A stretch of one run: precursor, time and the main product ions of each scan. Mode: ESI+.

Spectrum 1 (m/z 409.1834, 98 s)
<pre>
113.056;21
116.072;36
121.062;21
124.040;24
124.111;26
125.097;17
133.102;15
137.090;15
145.035;27
151.103;23
177.066;22
197.162;19
203.054;60
205.086;23
221.155;24
227.134;16
229.120;16
231.139;20
245.044;29
248.127;14
262.143;38
263.159;21
349.188;36
407.187;168
409.185;999
</pre>

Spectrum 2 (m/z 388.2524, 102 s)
<pre>
89.061;77
91.055;111
93.069;124
95.086;999
96.087;142
97.064;63
105.070;133
107.085;190
109.100;100
113.060;97
119.084;421
121.102;267
123.081;883
124.102;78
125.097;344
131.083;119
133.086;130
135.115;353
137.101;96
139.074;214
145.100;89
147.118;129
149.097;612
150.104;72
153.091;287
154.096;108
161.131;268
165.126;286
173.109;72
189.128;234
191.138;82
197.127;90
207.140;242
208.143;82
209.156;247
371.232;127
</pre>

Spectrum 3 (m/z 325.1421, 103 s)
<pre>
105.068;109
116.073;60
122.039;85
131.051;91
134.034;58
137.061;151
147.085;194
148.098;50
160.057;87
161.063;118
163.083;60
173.073;213
175.078;260
191.083;999
192.092;142
206.096;76
247.055;111
268.084;56
307.127;149
</pre>

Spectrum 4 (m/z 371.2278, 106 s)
<pre>
93.063;314
94.074;237
95.054;243
107.085;455
109.104;999
120.081;519
121.066;307
123.069;237
124.038;807
133.097;307
135.124;435
137.092;576
145.031;755
146.079;358
161.081;275
177.060;384
178.079;166
179.093;871
180.101;166
189.093;199
197.131;192
201.092;205
203.055;378
235.163;384
249.964;237
250.078;320
268.092;346
270.968;256
290.979;237
354.118;461
355.127;243
356.196;314
</pre>

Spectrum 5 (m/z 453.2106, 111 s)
<pre>
113.073;14
123.048;7
131.044;9
145.029;6
151.044;6
163.047;7
177.057;8
193.097;5
245.135;6
257.171;6
276.116;7
289.076;12
329.065;10
448.171;5
450.227;6
451.210;61
453.210;999
</pre>

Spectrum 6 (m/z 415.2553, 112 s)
<pre>
147.043;55
151.041;76
152.068;116
166.080;57
187.065;52
216.117;59
219.166;54
269.009;64
306.122;66
310.061;73
339.206;52
351.201;66
381.328;76
412.198;162
413.211;999
</pre>

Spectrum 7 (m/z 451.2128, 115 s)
<pre>
106.031;126
107.084;101
124.041;214
151.044;120
178.060;193
181.083;86
184.055;84
229.054;80
237.102;88
248.103;92
282.083;94
283.062;107
287.063;174
289.067;130
293.146;147
299.056;598
300.072;164
313.099;78
326.078;78
329.066;999
330.074;92
331.069;113
339.092;145
353.060;136
359.069;103
365.069;239
369.118;71
377.067;107
382.150;82
395.086;271
413.090;80
414.131;76
431.103;94
448.264;132
449.223;304
451.218;157
</pre>

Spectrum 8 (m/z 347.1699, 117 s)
<pre>
103.054;35
107.061;22
121.101;28
133.098;24
137.061;103
138.061;63
140.982;30
163.081;25
176.083;38
245.123;20
289.121;37
299.095;32
301.121;32
328.265;20
329.223;28
330.061;31
345.186;47
347.168;999
</pre>

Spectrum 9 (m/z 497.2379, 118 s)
<pre>
93.069;34
97.065;29
109.098;25
119.049;17
137.057;67
144.072;19
146.085;26
147.044;13
149.068;14
152.069;16
159.089;19
163.037;31
182.073;18
212.082;18
221.088;24
234.114;18
250.064;22
251.138;22
253.085;15
268.079;30
271.093;21
272.138;15
281.153;23
285.114;28
286.135;24
304.149;26
311.134;19
313.104;28
354.127;24
385.346;22
437.230;19
445.166;18
480.185;21
494.256;17
495.235;222
497.235;999
</pre>

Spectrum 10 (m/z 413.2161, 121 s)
<pre>
99.041;14
105.075;15
124.037;38
134.060;20
135.085;15
145.029;12
152.071;11
175.078;19
177.087;9
196.038;11
203.046;22
209.042;9
250.064;19
278.133;12
314.162;12
320.126;11
322.104;13
357.145;10
366.111;14
379.164;10
410.215;13
411.199;170
413.214;999
</pre>

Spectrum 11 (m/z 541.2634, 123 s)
<pre>
106.031;158
109.108;41
124.044;105
125.047;60
127.033;45
137.061;76
147.077;79
159.081;51
163.076;52
175.073;63
176.045;43
177.059;50
208.070;140
219.099;78
246.159;86
250.070;140
254.074;44
268.085;268
269.078;59
272.061;41
286.088;90
290.088;51
306.151;80
325.147;68
326.133;44
358.321;56
359.142;41
362.084;43
382.131;46
383.152;49
410.161;45
430.217;41
481.255;62
495.196;61
539.262;312
541.259;999
</pre>

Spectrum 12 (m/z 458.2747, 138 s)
<pre>
84.084;24
97.028;41
106.035;25
107.086;34
123.086;47
137.098;28
144.104;269
145.108;65
154.127;28
157.101;32
184.047;28
216.122;41
224.084;42
236.054;28
241.105;27
246.127;39
252.123;26
268.078;24
268.205;29
270.137;80
288.144;491
289.150;82
304.142;36
306.155;148
313.068;47
315.133;27
317.157;26
369.136;44
381.129;58
382.141;50
399.147;77
401.149;52
424.200;52
440.247;65
456.308;25
458.273;999
</pre>

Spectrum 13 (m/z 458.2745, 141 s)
<pre>
107.084;42
116.072;34
137.091;53
142.087;37
144.103;392
147.084;32
151.041;32
175.065;49
177.055;52
246.134;32
268.077;57
270.133;66
288.145;789
289.149;98
304.148;56
306.158;290
307.169;36
311.100;42
366.108;37
370.134;46
381.136;119
382.133;42
399.151;35
440.262;53
456.252;39
458.274;999
</pre>

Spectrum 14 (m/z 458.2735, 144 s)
<pre>
93.069;39
98.975;33
117.063;50
119.085;51
124.078;56
132.097;37
134.060;56
137.095;47
142.090;52
144.100;292
145.105;102
177.069;78
193.154;33
205.126;33
219.027;38
243.220;33
245.104;42
246.129;38
253.126;39
268.087;43
270.133;104
285.061;47
288.145;720
289.148;113
304.138;119
305.106;33
306.155;235
307.156;61
315.136;63
348.153;39
369.139;55
381.138;128
399.138;34
400.130;35
440.268;144
458.273;999
</pre>

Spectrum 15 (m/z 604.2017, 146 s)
<pre>
104.107;106
105.068;103
107.081;110
113.061;999
114.064;96
124.118;72
125.117;72
131.044;64
141.058;98
153.020;79
161.057;88
173.062;64
175.050;98
177.055;83
187.112;64
207.070;91
233.057;103
268.082;243
311.083;91
317.072;330
318.075;99
343.166;81
344.226;103
351.110;81
361.245;81
362.238;103
363.098;163
365.106;281
366.101;64
405.090;67
425.266;81
461.100;81
495.243;64
600.372;428
601.379;945
602.392;367
</pre>

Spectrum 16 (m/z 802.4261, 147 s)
<pre>
144.104;175
253.200;46
288.145;244
289.152;49
304.139;210
305.145;60
306.156;999
307.157;163
784.411;58
802.423;312
</pre>

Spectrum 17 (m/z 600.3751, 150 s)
<pre>
104.106;43
105.068;19
109.101;11
113.060;264
114.063;33
119.086;26
124.042;11
131.085;12
133.102;15
141.055;36
142.064;23
145.103;23
209.114;11
225.169;12
253.192;15
263.174;12
268.087;12
271.204;11
275.169;15
299.198;18
303.080;13
343.227;64
344.237;25
345.246;11
347.096;12
361.239;121
362.240;32
363.256;26
422.327;54
423.333;16
523.292;12
600.373;999
</pre>

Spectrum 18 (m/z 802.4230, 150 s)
<pre>
124.113;47
144.101;147
288.146;195
304.141;260
306.155;999
307.159;156
802.421;340
</pre>

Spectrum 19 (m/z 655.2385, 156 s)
<pre>
106.027;45
121.102;50
122.032;50
124.108;55
125.056;117
131.048;53
137.060;653
138.065;51
147.075;62
151.041;999
163.078;106
175.075;340
177.058;84
187.077;43
189.124;44
199.069;47
201.091;66
217.088;55
233.093;64
250.068;45
267.097;49
268.082;191
271.059;148
272.070;69
273.069;68
281.192;47
286.087;43
293.116;65
295.089;139
297.112;51
304.129;51
322.156;77
325.140;242
343.155;77
345.163;44
494.226;56
</pre>

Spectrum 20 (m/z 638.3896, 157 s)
<pre>
93.069;74
95.085;50
96.080;101
107.085;42
124.040;194
124.113;999
125.118;66
135.113;42
142.123;435
144.102;45
238.144;175
239.150;61
250.072;155
268.083;411
269.082;49
288.147;128
304.141;58
306.155;195
430.136;51
440.313;52
458.327;351
459.327;131
460.342;258
461.343;70
468.259;48
476.336;131
477.341;67
622.351;73
636.304;142
638.386;490
</pre>

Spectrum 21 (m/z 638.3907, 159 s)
<pre>
105.069;48
106.029;65
119.086;45
124.039;161
124.113;443
125.114;50
142.123;164
144.102;185
238.144;51
239.151;47
250.073;122
268.084;352
288.145;199
304.140;272
306.156;999
307.159;78
430.135;42
440.317;49
458.327;349
459.330;68
460.341;180
461.341;56
476.339;99
477.337;47
622.360;61
638.388;380
</pre>

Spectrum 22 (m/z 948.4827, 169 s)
<pre>
144.103;124
241.072;57
246.136;54
288.146;52
304.142;67
306.156;172
450.195;184
466.192;232
468.207;999
469.210;206
948.481;160
</pre>

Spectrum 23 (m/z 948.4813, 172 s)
<pre>
91.051;55
95.083;43
97.026;49
99.041;44
105.068;111
107.086;58
119.079;42
121.100;73
127.039;57
142.079;50
144.103;566
145.100;84
157.101;68
171.113;57
177.055;66
231.139;41
255.215;60
259.086;64
264.076;42
288.144;190
289.151;68
304.141;184
306.156;428
307.158;109
450.196;427
451.210;59
466.191;149
467.200;77
468.208;999
469.208;144
768.404;45
930.462;96
948.482;269
</pre>

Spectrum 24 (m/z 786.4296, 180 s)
<pre>
95.083;57
97.028;59
115.039;46
119.086;42
121.103;97
124.111;60
144.103;281
145.103;44
238.145;43
241.072;62
246.141;94
255.211;48
288.146;131
304.141;318
305.143;48
306.155;735
307.159;93
442.332;55
444.346;42
450.195;474
451.199;110
460.341;42
466.193;210
467.197;52
468.208;999
469.211;205
768.415;61
784.456;49
786.426;609
</pre>

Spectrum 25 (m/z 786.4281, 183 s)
<pre>
144.102;109
246.135;68
304.141;57
306.156;186
450.197;183
451.200;44
466.192;202
467.196;49
468.207;999
469.211;230
470.214;47
786.429;175
</pre>

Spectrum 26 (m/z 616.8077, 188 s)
<pre>
106.025;100
119.078;97
124.037;96
129.057;127
131.088;119
135.121;113
144.102;169
145.042;129
177.054;115
188.151;90
193.158;96
207.066;131
253.204;107
261.030;316
262.029;109
268.090;183
279.050;119
286.093;999
299.202;121
304.140;141
306.161;141
321.046;86
323.127;105
335.072;125
337.108;129
339.111;92
370.122;103
389.043;177
406.100;100
466.194;111
468.209;233
469.212;88
490.194;94
614.270;117
615.271;183
616.801;800
</pre>

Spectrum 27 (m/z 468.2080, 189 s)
<pre>
84.079;16
97.028;20
113.061;59
124.039;26
127.040;18
137.083;13
144.104;205
145.107;23
149.065;18
149.127;14
177.057;26
178.065;13
200.153;12
227.120;14
228.121;14
246.137;20
252.217;14
268.086;23
270.134;35
271.137;13
271.872;14
288.147;50
289.155;14
303.069;13
306.158;45
307.160;12
345.242;17
404.312;14
406.246;15
414.164;22
423.343;14
432.189;36
450.195;198
451.203;59
451.850;15
468.207;999
</pre>

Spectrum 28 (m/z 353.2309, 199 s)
<pre>
177.049;101
219.031;95
237.044;54
333.199;92
351.212;825
353.231;999
</pre>

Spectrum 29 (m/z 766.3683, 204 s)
<pre>
93.071;42
97.029;45
106.030;118
107.085;70
109.029;65
121.102;40
124.040;343
127.041;69
144.100;76
232.063;77
246.138;50
250.073;724
251.077;113
252.082;49
268.084;999
269.085;119
286.100;46
306.150;46
430.135;503
431.140;117
450.198;96
468.208;182
700.361;54
</pre>

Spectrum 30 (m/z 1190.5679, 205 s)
<pre>
97.028;78
106.034;70
111.045;64
121.028;89
124.039;171
127.048;67
135.090;66
137.064;94
144.976;50
145.045;57
147.112;79
177.061;70
212.073;52
231.058;64
232.060;64
249.075;89
250.070;438
251.082;49
252.078;54
268.082;867
269.091;130
306.153;64
326.108;52
343.195;62
407.132;56
430.134;999
431.134;216
432.161;57
448.149;152
453.232;65
454.232;56
468.204;103
470.230;53
516.138;66
576.177;60
1118.998;50
</pre>

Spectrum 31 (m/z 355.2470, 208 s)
<pre>
145.026;85
147.053;60
175.038;102
336.227;44
352.216;136
353.228;104
355.246;999
</pre>

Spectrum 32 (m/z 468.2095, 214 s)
<pre>
105.070;54
107.086;62
119.085;56
133.102;44
145.102;57
157.102;47
158.083;72
159.117;45
183.118;46
185.133;69
197.135;47
199.147;119
209.134;270
211.149;131
213.165;178
225.165;95
227.152;181
228.151;48
229.161;68
237.161;52
239.179;47
241.189;94
243.176;81
293.229;58
295.234;97
309.252;52
319.244;526
320.244;149
337.255;850
338.257;238
412.285;999
413.289;265
414.290;57
430.295;55
450.197;76
468.208;260
</pre>

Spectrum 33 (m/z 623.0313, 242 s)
<pre>
125.991;46
204.976;48
245.939;99
247.934;77
267.941;55
269.940;92
274.933;60
285.955;47
289.947;123
290.928;55
291.943;48
292.923;41
309.955;58
311.952;62
329.961;75
331.961;130
333.950;44
351.963;92
352.947;60
353.956;68
373.975;47
393.971;194
395.966;67
413.976;118
415.969;143
416.962;41
455.986;200
457.989;78
475.994;205
477.991;368
540.006;999
541.008;141
558.020;322
559.019;46
623.033;792
</pre>

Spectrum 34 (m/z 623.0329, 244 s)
<pre>
125.992;56
186.964;53
204.974;55
227.932;47
245.940;60
246.922;57
247.938;49
248.918;54
269.945;50
287.949;89
289.950;92
290.932;81
292.931;64
309.964;49
311.951;63
329.964;46
331.958;178
333.951;68
336.950;48
349.967;58
351.961;99
354.945;50
373.970;59
393.970;232
413.980;137
415.975;142
455.988;157
457.983;46
475.993;189
477.991;291
478.997;61
540.006;939
541.008;89
558.018;346
559.008;46
623.031;999
</pre>

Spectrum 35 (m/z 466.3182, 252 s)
<pre>
111.078;45
116.071;999
117.073;61
139.036;47
223.118;61
237.154;43
252.178;54
277.180;45
289.259;41
333.242;156
334.246;202
351.257;362
352.256;80
450.191;91
</pre>

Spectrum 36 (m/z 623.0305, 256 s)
<pre>
125.993;61
245.935;93
246.927;42
247.934;48
266.936;44
267.943;71
269.938;105
274.936;111
287.947;45
288.940;43
289.950;130
290.938;72
291.940;47
292.924;69
311.956;58
329.964;41
331.955;77
349.972;47
351.965;132
352.954;45
353.961;57
373.974;41
391.980;60
393.972;347
395.969;62
413.979;109
415.972;167
455.987;166
457.984;59
475.993;299
477.987;343
478.991;49
540.007;999
541.010;85
558.014;217
623.032;813
</pre>

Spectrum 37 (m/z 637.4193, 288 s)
<pre>
137.060;126
318.300;136
330.204;999
331.206;178
</pre>

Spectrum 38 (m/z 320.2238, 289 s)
<pre>
94.044;44
107.082;78
122.036;119
137.061;999
138.066;153
264.268;55
270.279;77
282.280;176
300.291;90
301.300;50
</pre>

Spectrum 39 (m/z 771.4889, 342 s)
<pre>
156.075;5
186.089;5
199.098;6
200.107;7
214.121;7
215.096;6
227.124;6
243.126;5
287.151;7
331.176;7
419.232;5
685.379;8
771.489;999
</pre>

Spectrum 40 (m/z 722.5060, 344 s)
<pre>
107.044;151
107.092;133
109.101;76
121.068;159
130.155;92
142.062;83
145.030;116
147.076;187
149.103;109
153.059;211
154.061;73
155.070;95
163.118;114
170.079;107
196.061;92
207.136;114
241.216;64
243.118;95
247.208;696
248.208;142
277.216;109
289.256;80
291.232;999
292.233;249
319.276;97
348.182;137
366.188;128
559.408;64
579.328;88
625.395;95
</pre>

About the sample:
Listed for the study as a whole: Solanum lycopersicum, Capsicum annuum, Solanum umbelliferum
MS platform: micrOTOF-Q II
Preparation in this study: Tissue extracted in 2:2:1 ethyl acetate:methanol:water with bead beating, dried, resuspended in 9:1 methanol:water; Agilent 1290 UHPLC, C18 Kinetex column, Bruker QTOF ESI positive, DDA.
Run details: extract: ethyl acetate:methanol:water 2:2:1; material: fruit
Dataset: 3D Nightshades MTQ
Keywords: Plant, Metabolomics, Untargeted Metabolomics, GNPS, Nightshade
MassIVE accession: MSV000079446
